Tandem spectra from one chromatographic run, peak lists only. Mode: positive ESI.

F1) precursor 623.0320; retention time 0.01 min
331.9433 : 13% / 393.9636 : 25% / 413.9702 : 16% / 415.9660 : 14% / 455.9829 : 22% / 475.9905 : 24% / 477.9850 : 39% / 540.0040 : 100% / 558.0153 : 34% / 623.0318 : 95%

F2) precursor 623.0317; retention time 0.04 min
331.9432 : 14% / 393.9636 : 23% / 413.9710 : 15% / 415.9653 : 15% / 455.9826 : 22% / 475.9898 : 22% / 477.9857 : 38% / 540.0035 : 100% / 558.0151 : 33% / 623.0311 : 86%

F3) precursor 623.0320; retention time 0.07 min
331.9440 : 15% / 393.9633 : 23% / 413.9706 : 15% / 415.9661 : 13% / 455.9831 : 21% / 475.9901 : 24% / 477.9849 : 39% / 540.0037 : 100% / 558.0154 : 32% / 623.0317 : 85%

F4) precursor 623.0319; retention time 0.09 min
331.9435 : 12% / 393.9635 : 24% / 413.9705 : 15% / 415.9661 : 13% / 455.9818 : 19% / 475.9890 : 22% / 477.9856 : 36% / 540.0040 : 100% / 558.0152 : 33% / 623.0319 : 91%

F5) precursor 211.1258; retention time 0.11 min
70.0300 : 76% / 86.0640 : 26% / 98.0291 : 43% / 114.0631 : 52% / 138.1011 : 81% / 153.0425 : 20% / 154.0494 : 100% / 183.1281 : 42% / 194.0966 : 16% / 211.1254 : 82%

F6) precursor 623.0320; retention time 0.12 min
331.9431 : 13% / 393.9637 : 24% / 413.9697 : 15% / 415.9657 : 14% / 455.9819 : 22% / 475.9898 : 22% / 477.9853 : 39% / 540.0035 : 100% / 558.0151 : 33% / 623.0316 : 95%

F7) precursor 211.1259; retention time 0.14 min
70.0302 : 66% / 86.0639 : 18% / 98.0288 : 61% / 114.0619 : 36% / 122.9962 : 18% / 138.1019 : 100% / 154.0503 : 95% / 183.1292 : 45% / 194.0957 : 15% / 211.1255 : 63%

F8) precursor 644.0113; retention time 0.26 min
136.0349 : 4% / 149.9893 : 5% / 152.0347 : 5% / 189.0653 : 5% / 191.0562 : 5% / 197.0821 : 5% / 286.1286 : 4% / 641.2943 : 5% / 641.3351 : 5% / 644.0103 : 100%

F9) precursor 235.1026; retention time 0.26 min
82.0193 : 8% / 83.0271 : 5% / 93.0133 : 6% / 110.0422 : 100% / 154.0497 : 6% / 162.0797 : 16% / 166.0388 : 5% / 207.1054 : 7% / 217.0906 : 8% / 235.1023 : 47%

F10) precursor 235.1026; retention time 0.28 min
70.0301 : 5% / 82.0194 : 10% / 83.0270 : 6% / 93.0134 : 6% / 110.0423 : 100% / 154.0500 : 6% / 162.0794 : 13% / 207.1048 : 5% / 217.0902 : 6% / 235.1022 : 34%

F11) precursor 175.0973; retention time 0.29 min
70.0300 : 100% / 84.0129 : 8% / 98.9454 : 9% / 102.9682 : 7% / 116.0432 : 15% / 118.9884 : 7% / 120.9795 : 18% / 130.0710 : 17% / 138.9929 : 13% / 147.0010 : 7%

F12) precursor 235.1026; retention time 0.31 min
70.0302 : 6% / 82.0193 : 11% / 83.0273 : 6% / 93.0132 : 6% / 110.0421 : 100% / 154.0493 : 5% / 162.0796 : 14% / 207.1043 : 6% / 217.0902 : 6% / 235.1019 : 38%

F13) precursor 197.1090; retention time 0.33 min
70.0303 : 32% / 98.0291 : 38% / 98.9450 : 30% / 124.0856 : 47% / 132.9322 : 29% / 141.1147 : 14% / 150.9451 : 22% / 154.0502 : 100% / 169.1104 : 18% / 197.1087 : 24%

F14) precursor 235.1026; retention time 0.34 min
82.0193 : 8% / 83.0270 : 5% / 93.0133 : 6% / 110.0422 : 100% / 154.0497 : 6% / 162.0797 : 15% / 166.0384 : 5% / 207.1054 : 8% / 217.0899 : 7% / 235.1024 : 48%

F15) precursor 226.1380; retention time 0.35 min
70.0300 : 12% / 84.0479 : 10% / 112.0473 : 6% / 125.0436 : 100% / 153.0421 : 9% / 154.0495 : 58% / 181.1126 : 18% / 209.1094 : 85% / 210.1129 : 7% / 226.1368 : 6%

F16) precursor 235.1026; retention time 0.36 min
70.0300 : 6% / 82.0192 : 9% / 83.0273 : 6% / 93.0134 : 6% / 110.0423 : 100% / 154.0497 : 5% / 162.0792 : 13% / 207.1049 : 6% / 217.0903 : 7% / 235.1024 : 38%

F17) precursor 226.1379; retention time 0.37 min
70.0299 : 14% / 84.0483 : 15% / 112.0467 : 6% / 125.0438 : 100% / 136.0863 : 5% / 153.0422 : 10% / 154.0501 : 56% / 181.1127 : 19% / 209.1097 : 80% / 210.1132 : 7%

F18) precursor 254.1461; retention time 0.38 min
70.0300 : 3% / 98.0294 : 13% / 122.0692 : 3% / 125.0439 : 23% / 166.1114 : 4% / 167.0955 : 44% / 194.1089 : 12% / 195.0930 : 100% / 196.0961 : 8% / 254.1458 : 8%

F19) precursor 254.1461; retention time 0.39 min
70.0299 : 4% / 98.0293 : 14% / 122.0686 : 3% / 125.0439 : 24% / 166.1116 : 4% / 167.0954 : 43% / 194.1086 : 11% / 195.0930 : 100% / 196.0961 : 8% / 254.1459 : 8%

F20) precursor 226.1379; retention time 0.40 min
70.0295 : 18% / 84.0481 : 18% / 112.0464 : 8% / 125.0439 : 100% / 127.0593 : 7% / 153.0414 : 8% / 154.0504 : 57% / 181.1116 : 19% / 209.1095 : 78% / 210.1120 : 7%

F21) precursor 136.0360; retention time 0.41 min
64.9781 : 4% / 91.9923 : 21% / 108.0537 : 5% / 109.0233 : 6% / 119.0070 : 100% / 120.0062 : 11% / 136.0355 : 37%

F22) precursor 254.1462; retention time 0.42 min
70.0298 : 4% / 98.0292 : 12% / 122.0691 : 4% / 125.0439 : 22% / 166.1108 : 3% / 167.0957 : 39% / 194.1087 : 9% / 195.0930 : 100% / 196.0959 : 7% / 254.1460 : 8%

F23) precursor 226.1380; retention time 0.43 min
70.0301 : 23% / 84.0476 : 20% / 98.0296 : 20% / 112.0469 : 34% / 125.0437 : 100% / 127.0589 : 27% / 154.0506 : 61% / 181.1125 : 22% / 209.1096 : 81% / 211.1240 : 26%

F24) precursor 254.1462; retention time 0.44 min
70.0297 : 5% / 98.0293 : 13% / 122.0689 : 4% / 125.0442 : 25% / 154.0500 : 3% / 167.0955 : 37% / 194.1089 : 8% / 195.0931 : 100% / 196.0962 : 8% / 254.1457 : 7%

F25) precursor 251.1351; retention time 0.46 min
98.0292 : 11% / 110.0422 : 26% / 125.0440 : 23% / 130.9753 : 12% / 148.9876 : 5% / 167.0955 : 31% / 178.1114 : 7% / 194.1088 : 7% / 195.0929 : 100% / 196.0968 : 4%

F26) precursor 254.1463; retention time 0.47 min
70.0295 : 4% / 98.0292 : 14% / 122.0689 : 3% / 125.0438 : 26% / 154.0498 : 3% / 167.0953 : 35% / 194.1092 : 7% / 195.0930 : 100% / 196.0960 : 8% / 254.1457 : 8%

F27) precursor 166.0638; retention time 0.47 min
77.0045 : 5% / 79.0205 : 6% / 91.0222 : 10% / 93.0384 : 8% / 103.0242 : 94% / 104.0275 : 6% / 118.0377 : 2% / 119.0450 : 2% / 120.0529 : 100% / 121.0562 : 8%

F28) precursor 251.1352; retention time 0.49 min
98.0288 : 11% / 110.0422 : 29% / 125.0442 : 18% / 130.9745 : 16% / 148.9872 : 9% / 167.0002 : 5% / 167.0955 : 32% / 178.1127 : 10% / 194.1089 : 6% / 195.0932 : 100%

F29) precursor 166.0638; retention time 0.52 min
77.0043 : 5% / 79.0206 : 6% / 91.0224 : 11% / 93.0382 : 8% / 95.0181 : 3% / 102.0162 : 2% / 103.0241 : 100% / 104.0278 : 6% / 120.0530 : 96% / 121.0568 : 9%

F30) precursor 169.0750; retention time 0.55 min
70.0299 : 100% / 72.0093 : 22% / 96.0498 : 20% / 98.0287 : 33% / 103.0243 : 30% / 104.0282 : 39% / 121.0567 : 31% / 124.0496 : 13% / 141.0760 : 14% / 169.0749 : 55%

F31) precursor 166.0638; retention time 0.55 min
70.0301 : 4% / 77.0044 : 4% / 79.0207 : 6% / 91.0222 : 12% / 93.0383 : 9% / 95.0186 : 4% / 103.0239 : 100% / 104.0282 : 5% / 120.0530 : 99% / 121.0565 : 11%

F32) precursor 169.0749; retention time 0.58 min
70.0298 : 100% / 72.0093 : 27% / 96.0497 : 11% / 98.0293 : 32% / 99.0275 : 7% / 104.0274 : 10% / 121.0564 : 9% / 124.0486 : 8% / 134.0338 : 12% / 169.0747 : 34%

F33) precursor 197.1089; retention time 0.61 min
70.0297 : 46% / 98.0296 : 23% / 98.9442 : 26% / 124.0848 : 53% / 132.9319 : 34% / 141.1121 : 21% / 150.9461 : 24% / 154.0493 : 100% / 169.1122 : 28% / 197.1086 : 36%

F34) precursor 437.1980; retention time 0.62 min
70.0296 : 22% / 115.0583 : 5% / 130.9733 : 5% / 136.0502 : 72% / 137.0537 : 8% / 203.0835 : 100% / 204.0885 : 9% / 207.0936 : 20% / 212.1225 : 9% / 269.1465 : 6%

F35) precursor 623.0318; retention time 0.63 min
331.9432 : 13% / 393.9633 : 24% / 413.9695 : 16% / 415.9659 : 14% / 455.9825 : 22% / 475.9889 : 23% / 477.9853 : 40% / 540.0037 : 100% / 558.0148 : 35% / 623.0313 : 98%

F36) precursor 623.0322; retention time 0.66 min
331.9437 : 14% / 393.9633 : 25% / 413.9705 : 16% / 415.9665 : 15% / 455.9825 : 21% / 475.9901 : 24% / 477.9853 : 38% / 540.0035 : 100% / 558.0145 : 35% / 623.0312 : 91%

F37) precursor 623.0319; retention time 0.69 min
331.9439 : 15% / 393.9636 : 26% / 413.9709 : 17% / 415.9657 : 16% / 455.9821 : 22% / 475.9898 : 26% / 477.9849 : 42% / 540.0037 : 100% / 558.0150 : 37% / 623.0314 : 98%

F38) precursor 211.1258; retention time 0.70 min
70.0301 : 73% / 86.0635 : 27% / 98.0295 : 34% / 114.0620 : 39% / 122.9957 : 25% / 130.9752 : 23% / 138.1015 : 85% / 153.0423 : 17% / 154.0490 : 100% / 211.1249 : 76%

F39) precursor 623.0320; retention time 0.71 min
331.9428 : 13% / 393.9632 : 25% / 413.9707 : 16% / 415.9662 : 14% / 455.9827 : 19% / 475.9897 : 22% / 477.9852 : 38% / 540.0032 : 100% / 558.0156 : 34% / 623.0320 : 91%

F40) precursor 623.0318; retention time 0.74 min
331.9447 : 14% / 393.9633 : 25% / 413.9702 : 16% / 415.9666 : 15% / 455.9824 : 21% / 475.9897 : 25% / 477.9856 : 39% / 540.0039 : 100% / 558.0156 : 33% / 623.0312 : 91%

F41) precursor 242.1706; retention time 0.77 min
84.0477 : 59% / 85.0063 : 26% / 86.0638 : 28% / 98.9451 : 40% / 112.0476 : 34% / 113.0784 : 83% / 141.0773 : 100% / 152.1198 : 52% / 197.1445 : 41% / 225.1422 : 71%

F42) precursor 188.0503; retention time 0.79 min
91.0222 : 25% / 115.0260 : 56% / 116.0316 : 10% / 117.0305 : 27% / 118.0372 : 100% / 142.0398 : 31% / 143.0478 : 86% / 144.0549 : 32% / 146.0354 : 28% / 170.0380 : 12%

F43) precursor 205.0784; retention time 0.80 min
115.0257 : 21% / 117.0301 : 17% / 118.0371 : 100% / 130.0381 : 18% / 132.0544 : 27% / 142.0399 : 21% / 143.0478 : 47% / 144.0555 : 38% / 146.0352 : 74% / 170.0378 : 16%

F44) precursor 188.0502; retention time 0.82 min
91.0225 : 27% / 115.0257 : 45% / 116.0317 : 9% / 117.0293 : 23% / 118.0371 : 100% / 142.0402 : 29% / 143.0478 : 82% / 144.0547 : 24% / 146.0353 : 24% / 170.0379 : 8%

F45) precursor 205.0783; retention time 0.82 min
115.0259 : 24% / 117.0302 : 16% / 118.0372 : 100% / 130.0387 : 18% / 132.0544 : 26% / 142.0401 : 23% / 143.0479 : 47% / 144.0555 : 35% / 146.0354 : 71% / 170.0380 : 16%

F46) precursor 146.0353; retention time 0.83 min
89.0058 : 8% / 90.0136 : 6% / 91.0223 : 100% / 92.0252 : 7% / 115.0265 : 28% / 116.0319 : 5% / 117.0289 : 82% / 118.0357 : 49% / 143.0479 : 28% / 144.0546 : 25%

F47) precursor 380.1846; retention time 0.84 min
84.0119 : 5% / 86.0635 : 12% / 110.0423 : 94% / 111.0452 : 5% / 130.9745 : 6% / 156.0532 : 100% / 197.1084 : 11% / 269.1462 : 6% / 334.1730 : 5% / 380.1838 : 16%

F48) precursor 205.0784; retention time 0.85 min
115.0259 : 24% / 117.0303 : 16% / 118.0370 : 100% / 130.0387 : 18% / 132.0544 : 27% / 142.0401 : 23% / 143.0477 : 48% / 144.0556 : 36% / 146.0353 : 72% / 170.0380 : 16%

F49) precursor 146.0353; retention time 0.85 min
89.0068 : 10% / 90.0150 : 13% / 91.0223 : 100% / 115.0249 : 23% / 116.0231 : 9% / 117.0292 : 84% / 118.0364 : 55% / 119.0403 : 6% / 143.0474 : 36% / 144.0546 : 27%

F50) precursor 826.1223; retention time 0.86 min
146.0347 : 3% / 188.0503 : 36% / 189.0539 : 5% / 205.0785 : 12% / 206.0807 : 2% / 540.0032 : 2% / 622.0283 : 100% / 623.0320 : 16% / 624.0350 : 2%

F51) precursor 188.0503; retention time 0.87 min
91.0224 : 28% / 115.0257 : 48% / 116.0317 : 8% / 117.0294 : 22% / 118.0373 : 100% / 142.0397 : 28% / 143.0480 : 77% / 144.0543 : 22% / 146.0356 : 18% / 170.0377 : 9%

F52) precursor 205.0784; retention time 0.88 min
115.0258 : 24% / 117.0299 : 15% / 118.0371 : 100% / 130.0387 : 18% / 132.0545 : 26% / 142.0399 : 23% / 143.0479 : 44% / 144.0553 : 34% / 146.0353 : 67% / 170.0379 : 15%

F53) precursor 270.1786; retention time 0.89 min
98.0291 : 26% / 113.0791 : 6% / 138.1019 : 11% / 141.0775 : 14% / 166.1003 : 16% / 183.1288 : 72% / 184.1314 : 6% / 211.1252 : 100% / 212.1292 : 9% / 270.1782 : 14%

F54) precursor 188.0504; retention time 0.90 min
91.0226 : 26% / 115.0259 : 51% / 116.0326 : 8% / 117.0297 : 23% / 118.0370 : 100% / 142.0403 : 27% / 143.0477 : 78% / 144.0548 : 19% / 146.0355 : 22% / 170.0381 : 8%

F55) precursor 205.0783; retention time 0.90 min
115.0259 : 22% / 117.0299 : 15% / 118.0372 : 100% / 130.0385 : 18% / 132.0546 : 27% / 142.0400 : 23% / 143.0479 : 47% / 144.0557 : 34% / 146.0353 : 71% / 170.0375 : 15%

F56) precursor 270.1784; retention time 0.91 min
86.0641 : 8% / 98.0291 : 26% / 110.0319 : 8% / 138.1021 : 14% / 141.0764 : 12% / 166.0997 : 17% / 183.1285 : 82% / 211.1256 : 100% / 212.1288 : 7% / 270.1786 : 14%

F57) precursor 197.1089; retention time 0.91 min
70.0299 : 64% / 98.0297 : 75% / 98.9448 : 24% / 124.0851 : 43% / 124.9919 : 21% / 132.9331 : 40% / 150.9446 : 30% / 154.0501 : 100% / 169.1105 : 28% / 197.1071 : 31%

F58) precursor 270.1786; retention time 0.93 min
86.0638 : 7% / 98.0294 : 32% / 113.0785 : 7% / 138.1019 : 16% / 141.0770 : 13% / 166.1004 : 18% / 183.1283 : 82% / 211.1254 : 100% / 253.1506 : 7% / 270.1789 : 16%

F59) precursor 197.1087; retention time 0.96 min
70.0300 : 77% / 98.0297 : 64% / 98.9450 : 36% / 124.0852 : 60% / 124.9909 : 28% / 132.9319 : 28% / 150.9444 : 24% / 154.0501 : 100% / 169.1117 : 26% / 197.1090 : 23%

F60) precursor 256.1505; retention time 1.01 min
70.0301 : 100% / 84.0476 : 55% / 98.9448 : 38% / 127.0597 : 60% / 130.0604 : 41% / 147.0882 : 76% / 177.0145 : 42% / 195.0924 : 47% / 197.1077 : 48% / 244.1497 : 78%

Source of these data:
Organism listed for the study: Skin microbe isolates
Acquired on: impact HD
Preparation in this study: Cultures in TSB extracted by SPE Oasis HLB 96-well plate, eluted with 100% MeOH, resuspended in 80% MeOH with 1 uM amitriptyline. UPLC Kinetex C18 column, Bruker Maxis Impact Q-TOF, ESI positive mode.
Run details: medium: TSB; material: culture extract of skin isolate; extract: SPE HLB, 100% MeOH elution; setting: human skin isolate
Data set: Human Skin Microbiome Isolates
Accession: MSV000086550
